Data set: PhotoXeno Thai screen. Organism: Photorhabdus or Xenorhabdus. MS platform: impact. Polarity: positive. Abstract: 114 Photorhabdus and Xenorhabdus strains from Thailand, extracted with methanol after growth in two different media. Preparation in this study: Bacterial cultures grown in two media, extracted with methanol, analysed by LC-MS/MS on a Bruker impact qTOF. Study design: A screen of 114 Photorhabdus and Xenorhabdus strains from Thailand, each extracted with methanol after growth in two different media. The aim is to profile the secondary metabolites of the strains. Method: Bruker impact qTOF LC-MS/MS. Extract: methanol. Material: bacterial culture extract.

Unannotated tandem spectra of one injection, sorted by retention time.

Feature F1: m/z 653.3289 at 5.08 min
116.070/40
133.086/38
169.132/108
197.129/184
203.140/33
213.125/86
229.119/37
277.120/34
301.158/31
310.214/76
326.173/39
328.185/38
342.127/26
355.196/49
360.153/29
394.093/32
397.139/46
399.259/208
401.083/31
426.272/28
568.354/27
653.334/1000

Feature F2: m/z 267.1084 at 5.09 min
95.084/193
97.969/214
101.057/174
106.064/201
116.070/519
117.056/188
118.064/365
120.079/207
123.089/170
130.064/143
132.081/149
136.074/149
141.102/155
163.086/220
191.085/173
197.107/1000
203.155/149
205.133/326
220.085/168
221.106/160
225.140/1000
265.096/177

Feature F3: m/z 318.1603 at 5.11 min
114.090/413
115.052/248
117.069/233
118.065/278
120.080/472
132.065/1000
137.070/843
139.085/388
144.078/273
154.088/312
155.082/319
156.080/452
168.078/229
170.065/354
184.112/290
203.118/324
204.085/282
210.126/322
212.074/356
212.142/346
230.089/260
256.133/356

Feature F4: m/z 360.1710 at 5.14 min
99.043/29
103.052/19
114.091/34
133.087/33
148.076/24
177.110/27
183.080/20
197.106/21
200.075/31
220.089/70
235.112/30
259.110/26
263.105/23
303.143/24
305.155/24
313.116/24
313.142/22
318.218/42
357.168/171
357.668/100
358.174/29
360.176/1000

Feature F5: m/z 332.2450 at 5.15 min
112.086/249
114.091/766
133.085/226
142.086/1000
143.089/77
144.076/92
165.101/111
177.112/81
185.166/85
213.160/332
220.168/131
225.170/179
227.175/81
255.172/106
267.146/102
283.143/131
289.136/125
311.140/138
326.243/254
327.249/81
329.150/611
330.151/156

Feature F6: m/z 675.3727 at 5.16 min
99.043/188
111.044/89
113.057/53
125.061/56
129.053/76
131.069/124
132.065/63
133.085/670
134.088/90
137.061/51
155.069/172
175.095/101
177.112/217
217.103/60
221.140/54
239.151/48
261.134/69
299.105/40
349.186/73
396.211/127
437.241/46
673.340/1000

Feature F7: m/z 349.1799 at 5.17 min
103.020/102
104.051/35
110.059/35
114.053/44
116.070/53
120.046/51
130.064/141
132.065/1000
133.069/106
138.031/77
138.058/37
139.086/83
140.071/63
147.038/43
151.085/47
156.046/38
177.102/44
188.111/362
189.113/53
195.077/64
302.085/67
346.212/77

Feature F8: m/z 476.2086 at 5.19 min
120.080/149
126.053/115
126.091/117
130.065/191
132.066/176
138.090/113
140.105/293
144.083/157
146.060/138
158.082/1000
165.101/282
173.040/195
197.126/454
198.052/127
205.134/119
215.051/121
299.110/129
332.110/117
337.168/136
346.214/215
347.221/121
349.139/178

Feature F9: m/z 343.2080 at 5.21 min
95.059/416
102.090/739
103.094/277
110.095/123
112.086/1000
120.080/904
128.070/134
130.064/108
132.065/462
137.070/240
139.086/148
150.091/117
151.086/450
165.102/244
170.096/96
177.102/680
182.099/129
188.110/184
203.118/327
213.104/209
219.148/231
340.179/110

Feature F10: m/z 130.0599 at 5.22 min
95.049/54
102.046/188
103.053/1000
104.057/138
105.043/231
106.048/35
128.048/88
128.067/29

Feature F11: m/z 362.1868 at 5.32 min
97.027/43
120.080/34
122.064/14
133.086/39
133.132/21
144.076/44
166.089/47
177.112/27
188.104/19
194.117/15
202.121/19
215.076/37
220.088/23
228.101/42
230.118/44
236.126/23
252.123/80
318.217/17
359.184/102
359.684/45
360.185/17
362.191/1000

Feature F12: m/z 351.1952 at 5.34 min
102.066/94
104.052/58
116.069/56
120.080/144
132.065/1000
133.069/46
133.085/261
140.070/60
144.075/198
154.046/49
155.099/53
156.049/43
159.043/42
166.090/85
177.112/191
190.122/284
218.116/82
219.075/45
222.057/64
266.047/38
267.134/50
319.163/70

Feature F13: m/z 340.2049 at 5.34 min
95.059/242
100.111/604
102.067/332
102.090/234
112.086/1000
114.054/102
114.090/976
124.081/135
128.107/361
133.085/379
142.085/901
143.088/93
156.101/346
185.166/137
189.123/108
196.133/105
210.148/116
213.159/260
221.127/177
225.171/358
227.176/531
326.244/136

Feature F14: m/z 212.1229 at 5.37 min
96.044/730
98.059/203
103.054/129
105.032/527
106.036/50
110.060/145
114.090/130
115.053/87
120.081/76
128.061/166
129.069/92
138.055/84
138.127/51
141.069/86
143.085/84
152.107/1000
153.069/106
153.110/203
154.072/105
155.084/81
194.118/170
199.075/190

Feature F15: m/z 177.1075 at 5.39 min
96.078/27
98.005/30
101.001/30
102.046/46
103.053/538
104.056/53
105.043/85
109.086/30
112.048/28
115.054/57
117.058/90
119.067/30
128.054/43
130.065/1000
131.067/154
134.058/43
139.085/28
149.071/33
152.061/57
158.097/29
165.070/129
166.077/98

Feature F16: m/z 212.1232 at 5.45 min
98.058/36
103.053/65
105.032/1000
106.036/30
110.059/93
115.053/76
121.027/41
128.061/167
129.069/103
138.055/62
141.069/64
143.085/84
152.061/36
153.069/146
154.074/42
155.085/98
157.065/78
159.081/73
171.081/137
181.064/31
199.075/254
200.078/30

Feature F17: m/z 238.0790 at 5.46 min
96.080/91
102.055/40
104.052/1000
105.054/60
106.047/85
110.058/92
116.069/62
117.056/80
118.064/58
120.080/84
126.090/243
130.063/57
132.079/54
139.086/284
147.047/188
148.049/61
148.111/68
157.076/62
164.074/88
186.112/305
187.116/43
235.123/40

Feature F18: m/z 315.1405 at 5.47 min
95.059/970
104.052/1000
112.086/251
120.080/165
121.027/638
122.069/154
138.066/257
138.101/626
147.046/143
150.088/109
164.075/175
174.093/302
177.067/110
186.112/383
189.068/140
195.124/173
203.082/140
225.142/351
237.159/116
266.130/110
271.147/110
272.121/108

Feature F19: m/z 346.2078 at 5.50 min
149.070/36
177.102/70
205.133/87
234.172/21
235.179/22
284.212/46
285.197/32
300.207/203
301.211/38
302.222/1000
303.226/183
346.213/46

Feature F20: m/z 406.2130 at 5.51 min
104.052/7
116.069/6
122.063/9
131.070/6
133.085/65
144.077/48
166.090/42
177.112/14
188.103/23
210.115/16
221.137/8
232.129/8
244.134/6
290.186/16
370.163/10
395.226/10
403.129/14
403.209/54
403.710/33
404.205/21
404.702/6
406.217/1000

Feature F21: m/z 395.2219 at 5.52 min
102.066/142
124.080/110
131.069/63
133.085/1000
144.044/53
144.077/775
155.098/87
166.090/643
177.112/603
188.103/233
195.150/91
199.125/65
210.115/104
214.087/52
221.139/172
262.155/896
263.157/225
265.168/58
378.133/276
391.169/61
393.213/177
395.223/60

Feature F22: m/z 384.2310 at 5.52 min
101.106/24
102.066/118
120.081/53
124.080/105
125.095/25
129.102/245
130.085/434
132.065/165
133.085/274
146.093/45
147.112/1000
148.115/43
155.099/88
177.112/92
196.169/59
214.180/941
215.183/70
221.136/22
222.094/52
242.175/181
243.179/20
246.181/59

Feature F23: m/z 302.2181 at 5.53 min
110.059/85
139.086/1000
140.089/28
163.123/28
191.118/176
224.124/22

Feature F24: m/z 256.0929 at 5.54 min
96.043/89
106.064/306
108.079/68
110.059/292
111.043/170
112.051/61
112.075/59
122.095/86
124.075/103
128.070/80
129.054/127
139.086/295
148.111/201
152.070/233
152.106/1000
153.110/83
166.123/265
194.117/608
195.121/84
205.169/55
212.128/88
253.173/58

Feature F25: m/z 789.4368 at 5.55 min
133.085/79
134.025/21
147.113/41
177.112/39
214.180/29
221.138/28
237.161/36
240.059/21
375.192/19
378.142/17
385.117/18
388.281/51
389.286/23
457.157/19
539.159/19
556.301/17
724.894/18
785.407/94
786.412/33
786.463/20
787.428/21
789.442/1000

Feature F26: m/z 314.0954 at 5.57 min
95.048/486
95.058/600
97.063/450
98.094/486
102.091/521
105.070/657
116.069/521
120.080/743
130.065/657
134.097/493
138.090/536
144.045/457
146.058/985
159.093/443
177.069/600
186.056/528
224.033/500
236.126/950
240.100/479
247.110/1000
266.128/586
300.110/464

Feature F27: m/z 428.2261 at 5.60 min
128.070/5
133.085/60
134.088/5
144.076/59
155.081/5
166.090/34
177.112/18
188.103/20
210.116/20
221.137/7
224.125/55
225.129/9
232.130/13
254.143/9
362.205/6
417.239/10
425.222/45
425.724/24
426.216/25
426.716/12
428.230/1000

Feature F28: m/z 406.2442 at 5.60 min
102.066/483
111.072/67
120.079/27
124.080/297
131.069/32
132.100/22
133.085/1000
134.089/40
139.086/46
142.121/48
146.093/137
155.098/258
168.107/32
170.081/28
170.118/30
177.112/336
199.126/86
202.144/54
221.138/73
237.160/69
250.155/25
276.134/21

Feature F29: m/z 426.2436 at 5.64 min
102.066/396
111.072/35
117.090/21
124.080/270
131.069/48
133.085/1000
134.089/36
144.076/23
146.093/105
155.098/209
168.105/45
175.096/31
177.112/351
199.124/66
219.123/24
221.138/69
224.125/319
225.129/27
260.197/22

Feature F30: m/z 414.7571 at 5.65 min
120.080/227
130.086/111
133.085/307
140.069/251
144.077/116
149.023/214
165.103/316
170.096/276
177.111/112
196.075/463
198.091/216
281.201/227
297.196/400
298.077/463
299.080/109
307.180/157
327.206/253
353.186/1000
354.188/187
371.197/742
372.199/120
412.219/104

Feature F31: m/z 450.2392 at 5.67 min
122.063/6
133.085/60
144.077/46
155.070/6
166.090/32
177.112/25
188.103/31
210.117/25
221.138/6
232.129/17
254.143/13
439.252/21
439.754/9
447.235/32
447.736/14
448.229/33
448.731/12
450.243/1000

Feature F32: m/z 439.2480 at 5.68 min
102.067/96
120.080/111
122.063/78
124.080/62
131.070/52
133.085/1000
134.089/49
144.076/632
146.092/57
155.098/116
166.090/605
177.112/353
178.114/49
188.103/336
210.116/163
221.139/158
230.128/46
231.113/51
232.129/107
254.142/55
265.164/57
439.248/73

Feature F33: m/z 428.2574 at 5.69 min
102.066/442
111.073/51
124.080/270
131.070/29
133.085/1000
134.089/70
146.093/117
155.098/250
168.109/24
175.096/26
177.112/382
199.126/125
221.138/101
224.127/29
243.151/29
345.195/22

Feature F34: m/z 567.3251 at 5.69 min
111.043/85
113.059/86
131.070/87
133.085/1000
134.089/66
137.058/55
151.088/86
155.070/94
175.096/54
177.112/327
195.124/150
221.139/69
239.148/101
243.123/107
283.175/131
287.148/134
316.181/54
327.202/117
331.174/84
371.226/101
415.254/57
492.254/60

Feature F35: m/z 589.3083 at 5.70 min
95.048/62
111.043/83
113.059/52
131.070/66
133.085/1000
134.089/71
137.059/54
155.070/96
175.097/54
177.112/332
195.122/83
199.097/79
221.139/54
239.149/89
243.123/94
283.175/87
287.149/100
327.202/58
331.175/53
371.228/45
586.304/61
589.313/634

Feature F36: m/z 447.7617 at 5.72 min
102.066/347
111.072/58
117.090/28
124.080/324
131.070/50
133.085/1000
134.090/54
144.077/27
146.093/123
155.098/254
166.090/22
168.105/39
175.097/26
177.112/339
178.116/30
199.125/107
211.122/39
221.139/116
243.150/25

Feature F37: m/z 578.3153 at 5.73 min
109.028/270
133.087/1000
161.117/182
177.110/380
208.100/193
221.137/168
243.123/206
244.133/436
260.121/136
265.133/219
287.145/219
288.151/134
303.100/179
337.169/150
393.211/361
437.238/455
481.263/147
574.306/708
574.808/455
575.312/187
575.364/142
578.320/401

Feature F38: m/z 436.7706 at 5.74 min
101.070/138
120.080/970
133.084/171
134.028/40
144.077/129
166.086/1000
177.111/59
186.091/64
188.104/49
203.117/47
218.117/62
230.129/370
231.113/540
248.140/391
258.123/310
259.106/119
276.133/225
313.154/187
423.202/635
424.189/94
435.138/51
435.187/47

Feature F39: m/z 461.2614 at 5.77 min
102.067/141
122.063/57
124.079/107
133.085/1000
134.089/71
144.076/812
155.099/142
166.090/547
177.112/413
178.115/52
188.103/521
199.126/63
210.116/266
211.119/46
221.139/113
232.129/246
254.143/101
256.097/97
265.164/46
457.235/46
459.240/60
461.262/154

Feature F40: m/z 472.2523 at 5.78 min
102.066/53
124.080/54
133.085/164
144.076/53
146.094/17
155.099/29
166.091/34
177.112/76
188.103/26
199.124/15
210.115/19
221.139/19
232.130/24
240.100/16
256.097/37
371.265/19
461.266/24
469.249/32
469.750/24
470.244/57
470.741/22
472.257/1000

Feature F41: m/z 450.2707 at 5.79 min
102.067/321
124.079/240
133.085/1000
146.093/122
155.099/307
166.086/252
167.089/56
173.130/154
174.131/124
177.111/500
188.067/111
189.073/56
199.125/150
201.124/155
202.128/62
214.089/102
221.140/163
245.187/146
246.189/154
265.168/74
377.183/57
448.223/84

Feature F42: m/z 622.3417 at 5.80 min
111.044/78
133.085/1000
134.089/87
177.112/319
195.122/58
217.105/134
237.159/56
239.149/68
243.122/87
253.155/92
261.132/111
287.148/73
305.157/220
331.175/75
349.184/178
393.211/205
437.234/220
481.261/203
525.288/104
611.854/71
619.871/82
622.346/482

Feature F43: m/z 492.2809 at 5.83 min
122.063/202
133.085/1000
140.070/157
144.076/696
166.090/759
177.112/416
188.104/415
210.117/399
221.135/104
232.129/361
244.128/93
254.141/180
256.097/199
257.128/184
276.157/87
279.110/750
280.112/113
298.168/101
314.133/97
371.265/93
483.280/493
483.782/230

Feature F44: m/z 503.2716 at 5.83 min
112.074/182
133.086/331
139.086/152
140.070/841
144.077/110
155.079/229
166.091/155
177.112/219
214.089/135
235.146/138
253.154/1000
254.159/171
256.095/219
257.127/570
268.098/119
292.116/505
333.252/135
364.223/138
365.223/139
371.265/155
428.151/111
501.260/226

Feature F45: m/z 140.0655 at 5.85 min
95.085/113
96.047/107
97.044/187
97.967/140
105.068/220
112.075/1000
113.094/120
116.146/60
120.044/180
125.085/207
132.842/53
137.066/93
137.173/67

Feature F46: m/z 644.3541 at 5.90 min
116.069/145
133.085/1000
175.097/105
177.112/341
221.141/116
261.132/130
287.149/130
305.156/130
331.173/148
349.187/111
385.174/105
393.209/208
435.296/148
435.796/127
437.237/195
481.263/180
507.279/103
525.290/101
569.313/106
640.346/102
641.342/98
644.359/447

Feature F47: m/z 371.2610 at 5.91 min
103.053/172
120.080/183
121.087/186
129.055/255
129.102/266
130.086/255
133.085/202
139.083/161
143.118/1000
147.113/369
171.113/383
174.076/255
185.164/401
213.161/388
217.133/268
253.097/161
260.195/372
308.145/156
322.084/232
359.264/355
368.267/183
371.265/406

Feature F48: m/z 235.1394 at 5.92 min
103.020/30
103.053/202
104.052/33
105.033/31
105.072/36
110.059/57
115.054/48
117.070/47
120.081/1000
121.084/90
138.090/33
139.086/162
140.051/29
140.088/28
146.096/32
165.074/34
166.085/67
189.136/37
191.153/28
194.117/100
202.074/29
203.089/33

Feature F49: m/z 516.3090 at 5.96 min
102.066/238
111.072/32
117.091/28
124.080/240
131.070/48
133.085/1000
134.089/56
146.093/128
155.098/274
168.106/47
175.097/37
177.112/570
178.115/23
199.125/192
221.138/245
226.154/27
243.152/80
254.150/37
265.163/53

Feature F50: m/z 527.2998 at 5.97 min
117.089/64
122.065/50
124.079/47
131.070/55
133.085/1000
134.088/70
144.076/688
155.098/51
166.089/682
177.112/446
188.103/410
199.125/77
210.116/219
221.138/144
232.129/211
243.150/36
254.142/134
265.163/100
276.157/91
298.167/43
523.272/52
527.303/129

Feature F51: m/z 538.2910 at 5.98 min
102.066/56
117.089/15
124.080/41
131.070/15
133.085/258
134.088/16
144.076/56
146.094/30
155.098/61
166.090/43
177.112/132
188.102/28
199.125/37
210.117/21
221.140/21
527.305/40
527.807/21
535.288/19
535.820/16
536.280/33
536.782/25
538.296/1000

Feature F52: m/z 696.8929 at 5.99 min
95.048/50
111.043/51
113.059/52
131.069/78
133.085/1000
134.089/63
137.059/44
155.070/65
175.097/55
177.112/397
195.123/49
199.096/49
221.138/96
239.149/74
243.123/53
265.164/45
283.175/71
287.149/63
327.202/73
331.175/69
375.201/54
415.254/44

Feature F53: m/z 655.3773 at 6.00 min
95.049/74
113.059/63
133.085/1000
134.089/74
155.070/75
160.042/145
175.096/87
177.113/353
199.094/65
219.121/90
221.140/133
247.131/67
283.175/92
287.148/75
371.231/74
382.227/75
385.175/436
385.208/79
386.173/136
415.251/74
515.936/90
616.344/63

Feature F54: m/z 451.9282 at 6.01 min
102.066/81
113.059/147
124.081/78
129.107/78
133.085/1000
134.089/85
144.079/123
155.068/93
155.097/82
166.090/142
177.112/463
195.122/80
221.139/132
239.152/76
283.175/104
327.201/76
371.228/81
387.171/83
405.184/180
415.251/137
450.163/94
450.206/121

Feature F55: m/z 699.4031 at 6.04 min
113.059/46
131.069/72
133.085/1000
134.089/59
155.070/47
175.096/61
177.113/411
195.122/44
221.138/100
239.148/69
243.122/53
265.165/50
283.175/95
287.149/71
319.091/56
327.200/77
331.175/56
371.228/68
375.202/54
415.253/43
419.228/44
434.190/98

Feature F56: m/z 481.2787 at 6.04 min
99.042/49
111.043/53
113.059/68
131.069/81
133.085/1000
134.089/67
155.070/72
157.086/48
168.138/52
177.112/387
195.123/68
199.097/44
221.138/82
239.148/100
243.123/55
283.175/82
287.149/47
327.201/67
371.227/68
415.254/67
459.281/45
481.282/119

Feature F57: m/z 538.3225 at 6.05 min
102.066/273
111.072/43
124.080/207
131.071/60
133.085/1000
134.088/60
146.092/146
155.098/330
168.105/73
175.097/37
177.112/499
199.125/252
221.138/181
222.142/42
232.130/37
243.151/118
265.165/79
271.142/89
327.200/43
481.268/41
503.268/39
536.276/64

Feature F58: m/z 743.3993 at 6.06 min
95.048/19
113.059/20
131.069/38
133.085/361
134.089/31
137.059/20
155.070/23
175.097/26
177.112/155
221.138/33
239.149/22
243.123/21
283.175/25
327.201/23
331.174/20
371.227/19
732.412/38
732.913/30
740.395/33
740.923/50
741.424/38
743.402/1000

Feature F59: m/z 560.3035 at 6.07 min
102.066/312
111.072/33
117.090/37
124.080/247
131.069/75
133.085/1000
134.089/47
144.076/29
146.093/143
155.099/313
164.104/33
168.107/54
175.095/37
177.112/594
199.124/216
221.138/270
243.150/127
265.020/44
265.165/70
283.031/23
309.190/36
560.308/341

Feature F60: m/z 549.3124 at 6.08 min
133.085/463
135.088/52
144.075/132
155.098/84
166.089/92
177.112/253
188.104/51
210.114/44
221.138/51
305.158/47
393.212/45
399.083/54
437.240/45
481.262/46
503.262/62
518.279/46
525.287/67
545.286/90
545.618/151
545.955/58
547.293/1000
547.627/705

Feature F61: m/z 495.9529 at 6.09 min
95.048/49
111.043/43
113.059/64
124.080/43
131.069/71
133.085/1000
134.089/57
151.096/40
155.070/51
155.098/51
175.097/50
177.112/402
195.123/70
219.123/40
221.138/87
239.149/86
283.175/80
327.201/68
371.228/73
415.254/78
459.279/62
495.958/173

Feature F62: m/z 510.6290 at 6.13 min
95.048/45
111.043/40
113.059/67
124.079/50
131.069/57
133.085/1000
134.089/76
135.073/44
151.095/41
155.070/55
155.098/52
175.096/70
177.112/432
195.122/76
221.138/81
239.149/102
283.175/80
287.148/42
327.202/70
371.228/59
415.254/67
459.280/54

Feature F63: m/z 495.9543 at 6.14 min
131.070/119
133.085/973
134.089/67
177.113/411
185.128/215
195.122/83
221.137/136
237.160/76
239.149/70
259.141/543
260.146/88
283.175/70
284.196/123
327.202/64
371.226/106
388.256/105
389.256/66
491.836/591
492.338/1000
492.840/275
493.338/116
495.961/120
